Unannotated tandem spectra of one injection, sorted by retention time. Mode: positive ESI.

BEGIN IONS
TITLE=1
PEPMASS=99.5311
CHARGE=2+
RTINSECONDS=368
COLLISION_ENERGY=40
131.9738 10
115.9634 2
113.9637 10
97.0093 3
96.0094 9
88.0232 33
88.0041 5
87.0041 24
86.0182 3
85.5205 13
79.0178 20
77.0127 2
76.5151 65
72.9369 3
67.5101 41
58.5049 11
56.9651 100
END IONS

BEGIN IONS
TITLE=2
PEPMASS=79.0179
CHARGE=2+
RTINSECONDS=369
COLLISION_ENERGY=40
88.0232 2
85.5206 6
76.5152 45
74.9755 3
67.5100 42
58.5048 6
56.9651 100
END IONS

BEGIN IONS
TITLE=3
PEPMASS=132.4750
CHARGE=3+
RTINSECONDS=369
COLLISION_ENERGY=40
157.1697 14
140.1432 19
126.1279 2
123.1165 4
122.0191 13
113.9635 7
108.9584 5
100.1121 8
99.0036 8
98.0073 2
97.0087 3
90.9477 14
86.0966 24
85.5904 3
85.0887 24
84.0809 2
81.0698 3
72.9373 20
69.0699 7
59.0689 3
58.0655 100
56.9652 2
56.0497 2
55.0547 15
END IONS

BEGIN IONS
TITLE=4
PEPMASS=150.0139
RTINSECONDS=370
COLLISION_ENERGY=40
150.0144 49
146.0299 2
132.0036 3
128.0197 10
126.9983 2
125.9610 8
122.0191 100
118.0348 4
107.9504 3
105.0032 7
100.0244 7
99.0031 52
97.0077 19
90.9030 8
89.9398 3
84.9601 3
78.9970 2
71.9295 3
END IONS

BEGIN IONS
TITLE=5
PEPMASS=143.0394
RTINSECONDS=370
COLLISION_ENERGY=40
138.9911 3
131.9744 3
120.9807 14
120.0234 16
113.9635 3
102.9704 26
97.0077 13
88.0231 4
84.9597 100
79.0177 2
78.9970 2
72.9370 4
56.9651 13
56.9425 3
END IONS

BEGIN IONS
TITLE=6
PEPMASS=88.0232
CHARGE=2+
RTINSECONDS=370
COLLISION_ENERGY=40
88.0230 9
85.5206 14
79.0179 7
77.0129 4
76.5152 49
74.9756 3
70.0652 9
67.5100 30
60.0447 3
58.5048 4
56.9651 100
END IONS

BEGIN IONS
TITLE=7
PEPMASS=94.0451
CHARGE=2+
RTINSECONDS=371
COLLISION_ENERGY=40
118.0352 3
100.0244 4
81.0333 4
80.5351 5
80.0345 43
72.0280 11
71.5297 14
71.0292 100
68.5267 17
62.0239 4
60.0218 2
59.5213 26
50.5162 3
END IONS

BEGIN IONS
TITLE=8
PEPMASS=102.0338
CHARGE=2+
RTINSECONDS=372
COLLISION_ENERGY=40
97.0285 3
88.5250 2
88.0232 37
85.5206 8
79.0179 25
76.5151 50
67.5100 46
58.5048 8
56.9651 100
END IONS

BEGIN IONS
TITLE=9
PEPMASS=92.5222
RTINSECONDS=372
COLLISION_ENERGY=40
90.0197 12
85.0073 2
84.9594 10
81.0145 4
78.0130 3
71.0291 10
60.9580 100
58.9610 16
57.0338 3
56.9651 24
END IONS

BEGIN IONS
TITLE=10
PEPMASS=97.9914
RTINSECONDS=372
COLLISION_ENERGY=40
96.0094 22
90.9477 13
87.0040 100
86.0065 5
77.9986 6
72.9372 15
56.9651 12
55.9348 3
END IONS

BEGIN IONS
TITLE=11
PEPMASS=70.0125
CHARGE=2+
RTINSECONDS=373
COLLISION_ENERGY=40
134.9743 5
76.5150 34
68.0941 5
67.5099 48
59.1180 4
56.9651 100
END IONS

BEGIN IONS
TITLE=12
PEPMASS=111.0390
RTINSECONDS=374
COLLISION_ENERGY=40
108.9581 2
106.0146 2
98.0072 3
97.0096 34
96.0095 24
90.9478 2
88.0232 50
88.0040 15
87.0040 100
86.0180 7
79.0179 36
77.9986 2
77.0126 8
72.9370 8
68.0075 3
60.0446 2
56.9651 79
END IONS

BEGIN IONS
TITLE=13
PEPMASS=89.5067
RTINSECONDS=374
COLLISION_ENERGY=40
87.0040 6
79.0178 9
74.9754 3
56.9651 100
END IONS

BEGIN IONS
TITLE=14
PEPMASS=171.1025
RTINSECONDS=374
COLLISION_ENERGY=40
126.1009 100
125.0978 6
113.0694 2
109.0744 13
99.0900 3
END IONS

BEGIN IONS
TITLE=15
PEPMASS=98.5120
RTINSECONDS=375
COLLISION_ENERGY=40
96.0094 21
90.9477 14
88.0232 17
88.0041 4
87.0040 100
86.0065 5
79.0180 16
77.9988 4
72.9372 17
71.0492 4
70.0124 3
56.9651 72
END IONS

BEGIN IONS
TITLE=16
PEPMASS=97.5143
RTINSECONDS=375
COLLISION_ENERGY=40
96.0093 23
95.0117 4
90.9477 12
87.0040 100
86.0065 12
84.0031 2
77.9986 3
74.9976 2
72.9371 14
56.9651 30
END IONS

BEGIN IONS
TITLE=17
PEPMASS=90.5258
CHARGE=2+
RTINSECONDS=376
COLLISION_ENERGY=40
88.0232 10
85.5206 10
79.0179 7
76.5152 51
67.5100 45
58.5048 9
56.9651 100
END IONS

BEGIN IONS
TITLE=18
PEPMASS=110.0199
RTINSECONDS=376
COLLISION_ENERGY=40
97.0096 4
96.0095 27
90.9476 5
88.0232 6
88.0044 3
87.0040 100
86.0065 2
79.0181 5
77.9988 4
72.9372 6
56.9651 10
END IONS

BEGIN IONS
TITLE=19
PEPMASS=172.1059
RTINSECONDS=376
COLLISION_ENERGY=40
126.1006 100
109.0745 15
99.0898 2
END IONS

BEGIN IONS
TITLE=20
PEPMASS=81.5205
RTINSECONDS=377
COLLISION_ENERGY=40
74.9754 3
71.0291 13
60.9579 4
56.9651 100
END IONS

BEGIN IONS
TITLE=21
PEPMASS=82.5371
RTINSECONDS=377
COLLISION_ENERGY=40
80.0344 57
72.0280 4
71.0291 100
62.0239 7
60.0218 5
58.9979 3
56.9651 67
56.0497 4
END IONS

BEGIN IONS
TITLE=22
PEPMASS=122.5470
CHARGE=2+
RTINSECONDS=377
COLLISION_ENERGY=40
97.0285 10
97.0079 5
90.5259 2
88.5249 5
88.0232 100
85.5207 8
79.5197 3
79.0179 74
76.5151 43
74.9756 2
70.0126 6
67.5100 44
58.5048 8
56.9651 87
END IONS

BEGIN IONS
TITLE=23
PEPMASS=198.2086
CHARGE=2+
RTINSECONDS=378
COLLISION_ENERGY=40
256.2737 14
174.9848 6
143.1542 4
140.1431 27
126.1279 3
125.0022 5
84.0810 3
59.0688 3
58.0655 100
55.0546 3
END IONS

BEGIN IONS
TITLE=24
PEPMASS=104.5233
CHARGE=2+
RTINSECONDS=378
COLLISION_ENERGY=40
209.0609 4
127.5383 3
98.2332 3
91.0106 7
90.0196 36
88.0231 5
87.5173 5
84.9597 20
82.0052 5
81.0144 13
80.3470 3
79.0177 8
78.5117 45
76.5151 18
69.5066 39
67.5101 13
61.0398 5
60.9580 100
60.5013 4
59.3488 3
59.0005 3
58.5049 4
58.0656 29
56.9651 45
56.3912 4
51.1554 4
END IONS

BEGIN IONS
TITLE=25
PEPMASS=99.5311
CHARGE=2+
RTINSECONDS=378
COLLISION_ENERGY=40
131.9739 12
115.9639 2
113.9638 20
108.9584 3
97.0287 2
97.0096 3
96.0094 12
90.9474 2
88.0232 26
88.0037 4
87.5052 3
87.0040 33
86.0180 7
85.5206 18
83.0127 2
79.0179 26
76.5153 63
72.9373 7
71.0491 2
67.5100 37
58.5048 4
56.9651 100
END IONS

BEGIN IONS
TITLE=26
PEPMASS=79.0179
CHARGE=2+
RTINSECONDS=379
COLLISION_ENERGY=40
88.0235 2
85.5206 6
76.5152 46
74.9756 2
67.5100 37
58.5049 4
56.9651 100
END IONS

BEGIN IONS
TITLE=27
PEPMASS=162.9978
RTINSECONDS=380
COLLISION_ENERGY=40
148.0891 2
140.9819 4
140.0299 9
139.9820 63
135.0070 2
117.9663 3
116.9662 100
115.9697 5
102.9701 16
98.9555 9
84.9597 70
80.9450 35
69.0337 3
56.9650 12
END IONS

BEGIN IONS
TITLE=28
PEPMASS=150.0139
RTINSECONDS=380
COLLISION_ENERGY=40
150.0143 52
146.0298 2
128.0193 5
125.9609 14
122.0192 100
118.0348 5
107.9503 4
105.0031 4
103.0541 5
100.0240 5
99.0033 54
97.9870 2
97.0078 22
90.9480 2
90.9033 5
89.9401 2
80.9930 3
79.0543 2
71.9295 5
68.9521 2
67.9351 2
56.9651 2
END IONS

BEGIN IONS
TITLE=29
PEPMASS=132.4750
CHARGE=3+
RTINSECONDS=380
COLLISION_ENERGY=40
157.1700 6
140.1434 14
122.0193 42
113.9640 22
108.9580 8
99.0036 22
98.0073 21
97.0289 7
97.0095 25
95.9940 4
90.9475 39
89.0022 5
88.0231 8
88.0043 8
87.1000 6
86.0966 90
86.0180 7
85.5204 7
85.0887 29
81.0698 4
77.0128 8
76.5150 6
72.9372 64
69.0700 6
69.0337 7
58.0655 100
56.9651 15
55.0546 8
END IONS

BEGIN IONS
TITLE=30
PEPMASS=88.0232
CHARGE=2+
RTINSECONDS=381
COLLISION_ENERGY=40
88.0232 9
86.0179 3
85.5205 9
79.0179 7
77.0130 6
76.5151 47
74.9752 4
70.0652 15
67.5100 33
60.0447 4
58.5048 5
56.9651 100
END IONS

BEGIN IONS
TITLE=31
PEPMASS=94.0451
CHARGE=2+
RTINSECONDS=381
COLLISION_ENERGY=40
118.0353 3
100.0244 5
80.5349 6
80.0345 41
77.0087 2
72.0278 8
71.5298 12
71.0292 100
68.5266 11
64.9549 2
62.0241 4
60.0218 2
59.5214 20
50.5162 2
END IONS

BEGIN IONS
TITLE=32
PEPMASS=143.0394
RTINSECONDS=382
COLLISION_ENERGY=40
138.9915 3
120.9807 16
120.0234 24
102.9704 25
97.0077 16
88.0232 2
84.9597 100
78.9970 2
72.9370 2
56.9651 12
END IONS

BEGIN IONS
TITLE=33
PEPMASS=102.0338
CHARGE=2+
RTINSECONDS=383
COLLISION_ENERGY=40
97.0285 3
88.0232 37
85.5207 7
79.0179 27
76.5151 56
70.0127 2
67.5100 44
58.5048 10
56.9651 100
END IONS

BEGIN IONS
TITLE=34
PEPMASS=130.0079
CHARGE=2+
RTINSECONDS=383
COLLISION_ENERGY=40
209.4056 4
190.9623 19
172.9523 15
154.9411 5
148.9770 10
131.9742 29
125.9606 28
120.0235 16
113.9635 23
104.9908 5
98.5121 9
97.0077 91
96.0095 26
93.0688 4
90.9478 6
88.9528 16
87.0041 100
85.0758 5
85.0397 5
84.0443 7
78.9970 6
77.9987 6
72.9373 5
71.9295 16
68.9522 4
60.9578 4
56.9651 6
50.6087 4
END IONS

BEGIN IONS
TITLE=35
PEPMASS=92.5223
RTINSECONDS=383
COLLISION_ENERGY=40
90.0199 14
84.9597 5
81.9747 3
81.0144 11
78.9684 3
78.0134 3
60.9580 100
59.9616 3
58.9612 11
56.9651 20
56.0499 3
END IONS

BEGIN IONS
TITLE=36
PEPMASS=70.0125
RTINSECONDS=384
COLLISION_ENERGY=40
67.5100 30
58.3504 7
56.9651 100
END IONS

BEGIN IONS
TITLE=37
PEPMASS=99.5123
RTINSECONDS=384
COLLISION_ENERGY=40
97.0096 7
96.0095 8
90.9476 3
88.0230 29
87.0040 28
86.0180 4
83.0128 3
79.0179 22
77.0125 2
72.9372 9
56.9651 100
END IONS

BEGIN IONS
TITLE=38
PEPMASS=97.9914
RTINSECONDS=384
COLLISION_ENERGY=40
96.0095 23
90.9477 13
87.0040 100
86.0065 7
77.9988 7
74.9978 2
72.9372 15
56.9651 12
55.9348 3
END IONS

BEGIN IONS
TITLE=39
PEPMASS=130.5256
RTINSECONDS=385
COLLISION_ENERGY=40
125.9610 9
120.0239 3
119.0017 9
113.9636 21
100.9907 9
97.0078 53
96.0095 23
90.9477 4
89.9399 3
88.9528 4
88.0231 9
88.0043 13
87.0040 100
85.0761 9
85.0649 3
84.0765 2
84.0446 3
78.9970 5
77.9987 4
72.9373 5
71.9295 12
70.0652 3
68.9524 5
67.0545 3
56.9651 29
END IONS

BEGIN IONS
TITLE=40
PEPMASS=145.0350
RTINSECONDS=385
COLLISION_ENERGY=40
122.0192 100
121.9660 5
120.9807 7
102.9704 13
100.1118 3
99.0032 4
97.0077 34
84.9597 53
78.9970 6
62.9294 4
60.9868 2
56.9652 9
END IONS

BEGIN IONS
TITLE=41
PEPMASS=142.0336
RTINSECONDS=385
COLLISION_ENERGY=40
137.0117 3
131.9741 62
128.9864 4
120.0234 100
119.0015 27
118.9628 4
117.9655 4
116.9657 4
113.9634 45
108.9584 7
100.9911 32
97.0641 4
97.0077 61
90.9476 28
88.0231 11
84.9600 3
78.9970 18
72.9372 59
69.0337 4
56.9651 97
56.9426 54
END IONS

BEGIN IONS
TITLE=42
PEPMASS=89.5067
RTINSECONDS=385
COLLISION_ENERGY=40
87.0040 6
79.0179 8
74.9756 3
56.9651 100
END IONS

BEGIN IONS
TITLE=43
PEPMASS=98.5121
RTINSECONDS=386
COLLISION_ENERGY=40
97.0096 4
96.0095 24
90.9476 12
88.0232 18
87.0040 100
79.0178 15
77.9988 4
72.9372 18
56.9651 75
55.9347 3
END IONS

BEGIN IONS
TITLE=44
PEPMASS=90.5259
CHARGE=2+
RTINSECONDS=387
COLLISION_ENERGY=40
88.0232 9
85.5205 9
79.0179 6
76.5152 52
67.5100 41
58.5049 8
56.9651 100
END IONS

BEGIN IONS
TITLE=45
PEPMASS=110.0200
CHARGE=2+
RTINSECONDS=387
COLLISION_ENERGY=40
131.9740 24
113.9634 28
97.0096 5
96.0094 23
90.9477 3
88.0232 6
88.0043 3
87.5055 5
87.0040 100
86.0066 3
85.5206 2
79.0179 6
77.9986 5
76.5151 7
72.9370 4
67.5100 4
56.9651 8
END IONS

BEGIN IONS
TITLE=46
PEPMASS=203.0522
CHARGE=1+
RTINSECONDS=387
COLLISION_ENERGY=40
181.0111 50
180.0179 49
85.0284 80
84.9598 100
END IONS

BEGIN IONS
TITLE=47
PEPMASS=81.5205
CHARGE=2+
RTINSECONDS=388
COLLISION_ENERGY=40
85.5205 10
76.5151 50
71.0291 8
68.5265 5
67.5100 37
59.5213 6
58.5049 6
56.9651 100
END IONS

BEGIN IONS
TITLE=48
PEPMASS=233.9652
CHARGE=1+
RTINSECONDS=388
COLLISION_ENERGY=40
188.9246 93
164.0275 58
84.9597 100
58.0657 66
END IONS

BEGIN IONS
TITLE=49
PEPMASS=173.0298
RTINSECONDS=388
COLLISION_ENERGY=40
167.9503 4
150.0142 63
149.9405 31
148.9767 29
132.0039 4
131.9371 4
130.9660 4
126.9244 3
126.1006 19
125.9609 15
122.0191 100
108.9138 4
107.9505 6
99.0033 38
97.0078 5
90.9031 45
89.9401 11
84.9598 5
78.9970 4
72.9372 3
71.9293 6
67.9347 2
END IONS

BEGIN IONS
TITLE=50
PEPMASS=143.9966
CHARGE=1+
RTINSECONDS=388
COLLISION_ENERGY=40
138.9916 4
122.0192 25
120.9806 16
120.0234 10
102.9704 27
97.0077 16
85.0285 2
84.9597 100
78.9970 3
56.9651 14
END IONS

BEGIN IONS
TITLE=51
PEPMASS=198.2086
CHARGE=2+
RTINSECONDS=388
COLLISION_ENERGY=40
257.2765 2
256.2736 11
174.9849 10
143.1541 2
140.1432 33
125.0024 13
97.0077 6
58.0655 100
END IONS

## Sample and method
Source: Canis lupus familiaris
MS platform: Thermo Q Exactive Orbitrap
Material: serum
Sample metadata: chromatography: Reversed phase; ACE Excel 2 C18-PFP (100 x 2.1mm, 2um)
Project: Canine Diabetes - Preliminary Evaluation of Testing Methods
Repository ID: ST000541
